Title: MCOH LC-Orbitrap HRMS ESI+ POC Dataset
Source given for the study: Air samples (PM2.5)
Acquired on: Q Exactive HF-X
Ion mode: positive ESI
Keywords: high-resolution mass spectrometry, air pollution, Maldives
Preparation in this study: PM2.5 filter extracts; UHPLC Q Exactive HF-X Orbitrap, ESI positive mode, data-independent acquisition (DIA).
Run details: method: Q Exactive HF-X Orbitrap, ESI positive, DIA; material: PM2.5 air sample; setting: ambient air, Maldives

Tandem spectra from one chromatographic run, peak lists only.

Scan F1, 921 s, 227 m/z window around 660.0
mz,intensity
550.492,215
549.489,516
371.102,139
210.149,293
209.165,212
182.154,480
149.060,153
111.044,140
109.101,159
100.116,999
95.090,317
91.060,447
89.066,227
87.050,164
83.093,332
81.077,330
71.086,440
69.070,292
67.054,254
59.049,200
57.070,585
55.055,381

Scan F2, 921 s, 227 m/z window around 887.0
mz,intensity
883.620,219
882.616,442
839.594,252
838.590,515
796.571,85
795.568,295
794.564,638
149.060,197
133.086,148
113.060,117
109.101,111
105.071,85
95.090,156
91.060,893
89.066,730
87.050,999
86.103,81
85.108,153
83.093,102
81.077,125
73.029,81
71.086,660

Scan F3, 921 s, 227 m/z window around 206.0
mz,intensity
109.101,121
107.087,105
107.051,184
105.071,121
100.116,999
98.988,151
97.105,122
95.090,198
95.054,197
93.074,122
91.060,209
83.093,222
81.077,220
79.059,171
78.999,206
71.086,116
69.070,198
67.054,219
65.039,130
57.070,230
55.055,408
53.039,106

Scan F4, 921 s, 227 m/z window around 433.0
mz,intensity
135.117,154
133.086,160
109.101,203
105.071,233
100.116,466
98.988,219
97.105,188
95.090,348
93.074,164
91.063,221
91.060,745
89.066,191
85.108,179
83.093,384
81.077,356
79.059,236
73.047,286
71.086,348
69.070,322
67.054,408
57.070,499
55.055,999

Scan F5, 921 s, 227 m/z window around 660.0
mz,intensity
575.505,175
550.492,225
549.489,567
210.149,313
209.165,200
182.154,490
149.060,186
109.101,175
100.116,999
95.090,337
93.074,152
91.060,463
89.066,260
87.050,174
83.093,349
81.077,337
71.086,501
69.070,319
67.054,259
59.049,226
57.070,662
55.055,371

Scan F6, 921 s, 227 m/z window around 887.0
mz,intensity
884.623,80
883.620,262
882.617,537
840.597,85
839.594,318
838.590,644
796.571,112
795.568,370
794.564,774
149.060,165
133.086,143
113.060,123
109.101,106
95.090,146
91.060,879
89.066,730
87.050,999
85.108,169
83.093,95
81.077,126
73.065,81
71.086,584

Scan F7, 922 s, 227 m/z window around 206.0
mz,intensity
121.101,112
109.101,146
107.087,119
107.051,204
105.071,117
100.116,999
98.988,146
97.105,136
95.090,248
95.054,206
93.074,143
91.060,227
83.093,235
81.077,235
79.059,194
78.999,225
71.086,123
69.070,233
67.054,219
65.039,133
57.070,225
55.055,450

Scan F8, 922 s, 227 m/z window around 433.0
mz,intensity
135.117,138
133.086,147
109.101,189
105.071,212
100.116,400
98.988,214
97.105,180
95.090,325
93.074,153
91.063,182
91.060,717
89.066,207
85.108,165
83.093,350
81.077,363
79.059,246
73.047,272
71.086,348
69.070,315
67.054,367
57.070,471
55.055,999

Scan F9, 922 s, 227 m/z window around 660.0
mz,intensity
575.504,186
550.492,187
549.488,482
210.149,313
209.165,188
182.154,496
149.060,193
109.101,180
100.116,999
95.090,370
93.074,170
91.060,527
89.066,268
87.050,213
83.093,396
81.077,383
71.086,590
69.070,351
67.054,277
59.049,258
57.070,733
55.055,420

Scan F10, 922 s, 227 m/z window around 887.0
mz,intensity
884.623,81
883.620,270
882.616,519
840.597,99
839.593,311
838.590,666
796.571,100
795.567,332
794.564,746
149.060,128
133.086,134
113.060,120
109.101,96
95.090,141
91.060,874
89.066,703
87.050,999
85.108,165
83.093,84
81.077,119
73.065,77
71.086,467

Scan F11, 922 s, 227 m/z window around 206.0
mz,intensity
149.024,118
121.101,127
109.101,132
107.087,118
107.051,186
100.116,999
98.988,154
97.105,124
95.090,220
95.054,210
93.074,122
91.060,246
83.093,236
81.077,237
79.059,204
78.999,220
71.086,147
69.070,217
67.054,208
65.039,152
57.070,218
55.055,426

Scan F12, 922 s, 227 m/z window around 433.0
mz,intensity
135.117,153
133.086,177
109.101,226
105.071,217
100.116,459
98.988,260
97.105,180
95.090,336
93.074,156
91.063,175
91.060,682
89.066,215
85.108,165
83.093,381
81.077,412
79.059,244
73.047,251
71.086,343
69.070,313
67.054,384
57.070,479
55.055,999
